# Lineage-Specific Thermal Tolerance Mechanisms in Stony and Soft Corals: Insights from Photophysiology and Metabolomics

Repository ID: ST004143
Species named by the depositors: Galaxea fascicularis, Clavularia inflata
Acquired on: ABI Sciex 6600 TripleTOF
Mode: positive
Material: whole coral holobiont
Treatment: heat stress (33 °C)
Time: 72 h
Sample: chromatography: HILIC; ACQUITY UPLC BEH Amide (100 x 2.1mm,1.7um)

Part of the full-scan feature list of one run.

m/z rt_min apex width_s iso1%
564.236 1.30 8.9e5 4 -
782.508 1.32 5.7e6 14 -
130.086 1.32 4.1e6 5 -
97.068 1.32 2.9e6 5 -
384.383 1.32 1.2e6 7 -
112.051 1.32 1.1e6 21 -
354.373 1.32 8.7e5 6 -
734.593 1.33 7.7e6 7 41
313.274 1.33 6.6e6 15 21
732.578 1.33 6.5e6 7 47
96.956 1.33 4.9e6 19 -
370.368 1.33 3.0e6 10 -
736.607 1.33 2.8e6 7 52
919.792 1.33 2.0e6 7 57
331.284 1.33 1.1e6 11 -
216.124 1.33 1.1e6 26 -
85.048 1.33 1.1e6 9 -
786.523 1.33 9.2e5 8 -
208.169 1.33 9.0e5 9 -
229.120 1.33 8.4e5 12 -
162.066 1.33 8.4e5 5 -
139.087 1.34 2.1e6 56 -
107.060 1.34 1.8e6 94 -
190.134 1.34 1.3e6 35 -
203.129 1.34 1.3e6 70 -
286.310 1.34 1.2e6 4 -
100.087 1.34 9.9e5 14 -
88.625 1.35 3.6e6 11 -
94.065 1.35 2.9e6 77 -
730.562 1.35 2.6e6 13 71
738.623 1.35 1.9e6 7 -
130.061 1.35 1.3e6 49 -
88.076 1.35 1.3e6 78 -
905.776 1.35 1.2e6 5 -
824.653 1.35 1.2e6 17 -
165.077 1.35 9.8e5 18 -
248.164 1.35 8.6e5 5 -
97.029 1.36 1.1e6 19 -
206.091 1.36 9.7e5 11 -
86.071 1.36 9.4e5 15 -
187.112 1.36 8.3e5 3 -
88.956 1.37 3.9e6 4 -
586.371 1.37 2.3e6 13 44
708.576 1.37 1.9e6 13 67
891.759 1.37 1.5e6 5 -
704.546 1.37 1.5e6 5 -
127.039 1.37 1.3e6 11 -
326.342 1.37 1.1e6 3 -
710.593 1.38 3.9e6 8 47
113.071 1.38 3.0e6 92 -
792.590 1.38 2.9e6 28 61
706.561 1.38 2.5e6 9 53
236.164 1.38 1.5e6 32 -
347.258 1.38 1.2e6 10 -
219.174 1.38 1.1e6 5 -
534.400 1.38 1.1e6 15 -
236.113 1.38 9.1e5 6 -
157.101 1.38 8.6e5 12 -
201.164 1.38 8.3e5 6 -
875.613 1.39 6.7e6 26 23
810.640 1.39 3.8e6 28 54
209.048 1.39 2.8e6 7 -
166.098 1.39 2.1e6 71 -
135.092 1.39 1.9e6 67 -
682.562 1.39 1.3e6 13 -
89.071 1.39 1.2e6 36 -
207.138 1.39 1.2e6 3 -
990.578 1.39 1.1e6 13 -
117.070 1.39 9.7e5 23 -
838.623 1.39 9.7e5 9 -
146.081 1.39 9.1e5 6 -
300.203 1.39 7.9e5 11 -
972.567 1.40 7.7e6 38 -
290.269 1.40 7.4e6 10 -
799.631 1.40 6.7e6 26 -
73.076 1.40 3.6e6 72 -
568.382 1.40 2.3e6 7 -
830.568 1.40 1.2e6 24 -
461.301 1.40 1.0e6 3 -
218.103 1.40 9.5e5 9 -
797.528 1.40 9.4e5 13 -
636.470 1.40 8.8e5 7 -
109.101 1.40 8.2e5 9 -
317.211 1.41 8.2e6 7 23
335.222 1.41 6.4e6 7 25
846.586 1.41 6.0e6 22 -
684.578 1.41 3.8e6 6 41
126.091 1.41 1.7e6 67 -
954.559 1.41 1.5e6 19 75
835.603 1.41 1.4e6 17 -
291.195 1.41 1.3e6 11 -
184.087 1.41 1.2e6 30 -
301.216 1.41 1.0e6 11 -
176.082 1.41 9.8e5 13 -
240.183 1.41 8.9e5 5 -
974.582 1.43 9.1e6 35 63
175.087 1.43 8.0e6 12 -
89.068 1.43 3.7e6 5 -
316.321 1.43 3.4e6 6 -
114.066 1.43 2.7e6 82 -
775.553 1.43 2.1e6 8 -
556.382 1.43 1.5e6 14 -
275.237 1.43 1.3e6 5 -
928.540 1.43 1.2e6 21 -
128.082 1.43 9.5e5 14 -
170.081 1.44 3.7e6 7 -
189.113 1.44 2.2e6 81 -
140.082 1.44 1.4e6 53 -
334.295 1.44 1.1e6 7 -
98.079 1.44 8.8e5 37 -
764.559 1.44 8.6e5 5 -
536.483 1.44 8.1e5 4 -
125.082 1.45 8.0e6 100 -
122.071 1.45 7.7e6 53 -
752.564 1.45 7.1e6 10 48
946.552 1.45 5.1e6 29 56
85.040 1.45 3.4e6 100 -
280.263 1.45 3.3e6 10 -
590.515 1.45 1.8e6 6 -
152.118 1.45 1.7e6 71 -
257.226 1.45 1.6e6 7 -
820.618 1.45 1.4e6 28 70
956.569 1.45 1.3e6 20 -
139.123 1.45 1.3e6 7 -
88.737 1.45 1.2e6 36 -
207.174 1.45 8.8e5 5 -
554.493 1.46 7.7e6 7 46
774.549 1.46 5.2e6 7 -
656.547 1.46 3.8e6 6 46
376.321 1.46 1.9e6 9 -
951.585 1.46 1.9e6 27 69
827.623 1.46 1.3e6 7 -
312.362 1.46 9.3e5 4 -
71.060 1.46 8.9e5 6 -
185.077 1.46 8.4e5 27 -
847.589 1.47 3.8e6 23 44
85.399 1.47 3.1e6 8 -
192.124 1.47 9.6e5 30 -
806.569 1.48 8.5e6 34 -
359.294 1.48 2.5e6 7 -
118.061 1.48 1.8e6 7 -
417.297 1.48 1.2e6 5 -
570.488 1.48 1.1e6 7 -
838.621 1.48 1.0e6 9 -
840.538 1.48 9.5e5 11 -
225.113 1.48 9.2e5 10 -
211.098 1.48 7.9e5 4 -
720.541 1.49 1.1e7 7 52
88.514 1.49 1.0e7 38 -
558.488 1.49 9.0e6 7 42
88.625 1.49 4.9e6 17 -
828.634 1.49 3.3e6 22 62
540.478 1.49 2.6e6 7 45
86.957 1.49 2.6e6 34 -
760.533 1.49 2.4e6 7 51
826.615 1.49 2.2e6 10 -
200.093 1.49 1.7e6 78 -
576.498 1.49 1.3e6 6 -
930.556 1.49 1.2e6 12 -
610.455 1.49 9.7e5 18 -
248.164 1.49 9.3e5 11 -
331.299 1.49 8.7e5 3 -
85.399 1.50 3.7e6 3 -
950.581 1.50 3.6e6 34 -
738.550 1.50 3.0e6 7 42
809.585 1.50 2.9e6 35 -
242.284 1.50 2.3e6 43 -
796.718 1.50 1.6e6 27 -
836.613 1.50 1.1e6 30 -
706.524 1.50 9.7e5 3 -
299.079 1.50 9.3e5 5 -
127.060 1.50 8.3e5 5 -
190.097 1.50 8.1e5 10 -
260.237 1.50 7.9e5 4 -
821.575 1.51 5.3e6 29 -
824.603 1.51 4.7e6 30 -
819.607 1.51 2.6e6 36 -
375.214 1.51 2.1e6 9 -
370.259 1.51 1.9e6 5 -
818.555 1.51 1.1e6 22 -
228.124 1.51 1.1e6 57 -
176.082 1.51 7.9e5 7 -
126.077 1.52 8.4e6 26 -
146.071 1.52 1.3e6 58 -
87.068 1.52 1.2e6 38 -
200.118 1.52 1.1e6 26 -
240.124 1.52 8.8e5 12 -
830.641 1.52 8.3e5 4 -
262.180 1.52 8.1e5 8 -
780.590 1.54 5.1e6 40 55
108.056 1.54 5.0e6 190 -
149.082 1.54 4.0e6 99 -
178.109 1.54 1.9e6 82 -
112.051 1.54 1.3e6 36 -
151.087 1.54 1.1e6 23 -
193.108 1.54 8.9e5 19 -
948.567 1.55 7.0e6 33 55
808.581 1.55 5.7e6 36 -
406.353 1.55 5.5e6 9 28
128.107 1.55 2.5e6 79 -
133.101 1.55 1.1e6 15 -
267.211 1.55 9.0e5 12 -
825.607 1.56 2.9e6 26 -
363.252 1.56 1.1e6 9 -
634.454 1.56 9.0e5 14 -
820.572 1.57 9.1e6 30 -
96.056 1.57 8.6e6 65 -
262.238 1.57 5.9e6 5 -
101.071 1.57 4.4e6 100 -
112.087 1.57 4.2e6 75 -
128.082 1.57 1.0e6 21 -
145.076 1.57 1.0e6 15 -
978.527 1.57 8.9e5 17 -
122.071 1.58 7.7e6 12 11
807.573 1.58 4.5e6 32 -
137.082 1.58 2.6e6 75 -
230.140 1.58 2.4e6 75 -
887.551 1.58 2.3e6 22 -
89.179 1.58 2.1e6 10 -
263.237 1.58 1.5e6 9 -
121.101 1.58 9.0e5 12 -
609.451 1.59 1.9e6 23 -
633.451 1.59 1.6e6 24 -
100.087 1.59 1.1e6 15 -
979.538 1.60 1.7e6 23 56
142.098 1.60 1.3e6 11 -
331.284 1.60 1.2e6 9 -
775.479 1.60 1.1e6 12 -
314.277 1.60 9.6e5 11 -
973.572 1.61 4.7e6 32 -
87.055 1.61 4.2e6 55 -
198.103 1.61 1.2e6 52 -
777.491 1.61 1.2e6 11 71
888.556 1.61 1.1e6 15 -
636.469 1.61 1.1e6 13 -
337.274 1.61 1.0e6 12 -
306.264 1.61 9.8e5 7 -
157.101 1.61 8.1e5 11 -
97.076 1.62 1.3e7 8 -
230.088 1.62 3.8e6 7 -
139.098 1.62 2.9e6 72 -
275.200 1.64 3.7e6 11 21
151.123 1.64 2.5e6 77 -
216.183 1.64 9.9e5 8 -
332.230 1.64 8.2e5 5 -
151.098 1.65 1.9e6 80 -
277.216 1.65 1.2e6 11 -
165.102 1.65 1.0e6 13 -
281.106 1.65 9.9e5 9 -
751.477 1.65 9.8e5 11 -
135.117 1.65 8.5e5 5 -
354.272 1.65 8.0e5 5 -
822.585 1.66 4.7e6 30 -
493.280 1.66 4.3e6 9 36
284.295 1.66 3.4e6 20 -
495.295 1.66 1.7e6 11 -
178.098 1.66 1.4e6 96 -
334.246 1.66 1.3e6 16 -
177.066 1.66 1.1e6 32 -
388.254 1.66 1.0e6 9 -
611.466 1.66 1.0e6 17 -
212.093 1.66 9.7e5 17 -
165.077 1.66 8.9e5 7 -
574.432 1.67 7.8e6 7 32
85.399 1.67 3.6e6 6 -
607.436 1.67 1.2e6 32 -
240.183 1.67 8.3e5 7 -
596.414 1.68 3.1e6 9 35
550.251 1.68 1.9e6 10 -
85.511 1.68 1.7e6 36 -
977.524 1.68 1.3e6 32 -
560.415 1.69 3.8e6 8 36
285.242 1.69 9.0e5 5 -
331.263 1.70 3.9e6 6 -
407.277 1.70 1.1e6 5 -
582.398 1.71 1.9e6 7 -
389.267 1.71 1.4e6 5 -
303.268 1.71 1.2e6 9 -
584.379 1.71 1.0e6 5 -
150.066 1.71 8.4e5 5 -
584.354 1.72 1.3e6 7 -
175.123 1.72 1.2e6 32 -
321.279 1.72 1.1e6 7 -
450.379 1.73 1.8e6 6 -
953.521 1.73 1.6e6 13 -
110.060 1.73 1.3e6 91 -
164.107 1.73 1.1e6 8 -
97.029 1.73 1.0e6 10 -
112.112 1.73 8.1e5 7 -
568.382 1.75 1.2e7 7 36
800.528 1.75 4.3e6 19 -
89.179 1.75 3.0e6 10 -
790.572 1.75 2.6e6 29 52
150.103 1.75 2.4e6 94 -
768.554 1.75 1.5e6 6 62
951.507 1.75 9.9e5 10 -
800.566 1.76 9.3e6 6 -
85.399 1.76 3.5e6 5 -
796.584 1.76 3.0e6 6 -
311.237 1.76 2.0e6 7 -
193.134 1.76 8.2e5 15 -
798.590 1.77 1.9e6 18 65
178.134 1.77 1.3e6 75 -
815.625 1.77 1.2e6 12 -
572.404 1.77 1.0e6 3 -
165.102 1.77 9.8e5 5 -
109.028 1.77 9.3e5 9 -
403.284 1.78 7.7e6 7 28
122.071 1.78 7.2e6 69 -
294.279 1.78 4.2e6 7 19
582.364 1.78 2.9e6 7 40
89.066 1.78 2.5e6 24 -
587.320 1.78 1.4e6 7 -
191.154 1.78 1.3e6 47 -
74.096 1.78 1.1e6 28 -
97.076 1.79 1.1e7 15 -
89.179 1.79 3.1e6 3 -
102.091 1.79 2.9e6 41 -
532.384 1.79 1.7e6 7 -
175.050 1.79 1.6e6 43 -
312.289 1.79 1.5e6 7 -
153.114 1.79 1.4e6 65 -
149.071 1.79 9.6e5 14 -
153.102 1.79 9.0e5 4 -
96.056 1.80 7.9e6 35 -
126.077 1.80 6.4e6 13 -
88.954 1.80 4.5e6 28 -
74.060 1.80 4.1e6 173 -
149.107 1.80 1.4e6 58 -
143.082 1.80 1.3e6 11 -
179.093 1.80 1.2e6 5 -
111.075 1.80 1.0e6 30 -
177.088 1.80 9.1e5 20 -
227.129 1.80 8.7e5 13 -
755.576 1.80 8.6e5 4 -
804.621 1.81 3.5e6 21 -
85.399 1.81 3.4e6 3 -
630.420 1.81 1.3e6 22 -
432.280 1.81 1.1e6 6 -
86.071 1.81 8.3e5 3 -
398.327 1.81 8.0e5 4 -
800.681 1.82 4.0e6 22 46
800.701 1.82 3.8e6 28 51
561.304 1.82 1.8e6 7 -
385.143 1.82 1.7e6 7 -
789.616 1.82 1.7e6 16 -
696.541 1.82 1.5e6 11 -
267.211 1.82 1.3e6 7 -
741.562 1.82 1.0e6 12 -
191.129 1.82 1.0e6 9 -
241.119 1.82 9.5e5 7 -
165.088 1.82 9.0e5 3 -
377.269 1.83 1.0e7 6 25
260.113 1.83 4.6e6 7 -
556.348 1.83 2.8e6 7 45
823.591 1.83 2.5e6 30 -
781.556 1.83 1.6e6 25 -
162.066 1.83 1.1e6 28 -
115.050 1.83 8.2e5 18 -
280.263 1.84 7.1e6 6 21
776.603 1.84 6.1e6 20 -
285.221 1.84 3.2e6 7 -
298.274 1.84 2.0e6 7 -
539.319 1.84 1.5e6 7 -
543.335 1.84 1.3e6 8 -
862.570 1.84 1.0e6 9 -
782.567 1.85 1.2e7 29 54
392.243 1.85 3.1e6 15 -
159.092 1.85 2.5e6 16 -
81.070 1.85 2.2e6 10 -
740.560 1.85 1.7e6 16 -
201.164 1.85 1.3e6 11 -
772.572 1.87 1.1e7 15 53
784.578 1.87 8.1e6 22 -
263.237 1.87 4.4e6 5 -
742.575 1.87 3.3e6 19 38
363.253 1.87 3.1e6 7 -
282.119 1.87 3.0e6 6 -
337.274 1.87 1.8e6 9 -
355.284 1.87 1.6e6 3 -
136.062 1.87 1.5e6 10 -
524.416 1.87 1.4e6 5 -
116.071 1.87 9.9e5 7 -
279.159 1.87 9.3e5 4 -
774.587 1.88 8.3e6 15 51
331.227 1.88 7.5e6 8 27
515.319 1.88 6.1e6 6 25
331.284 1.88 4.4e6 7 -
159.117 1.88 4.0e6 7 -
261.221 1.88 3.8e6 9 -
85.399 1.88 3.3e6 8 -
777.608 1.88 3.2e6 16 -
780.552 1.88 3.2e6 24 -
187.148 1.88 3.0e6 7 -
95.086 1.88 3.0e6 6 -
537.302 1.88 2.4e6 5 -
183.117 1.88 2.3e6 7 -
750.543 1.88 2.1e6 11 -
135.117 1.88 2.0e6 5 -
245.226 1.88 1.7e6 5 -
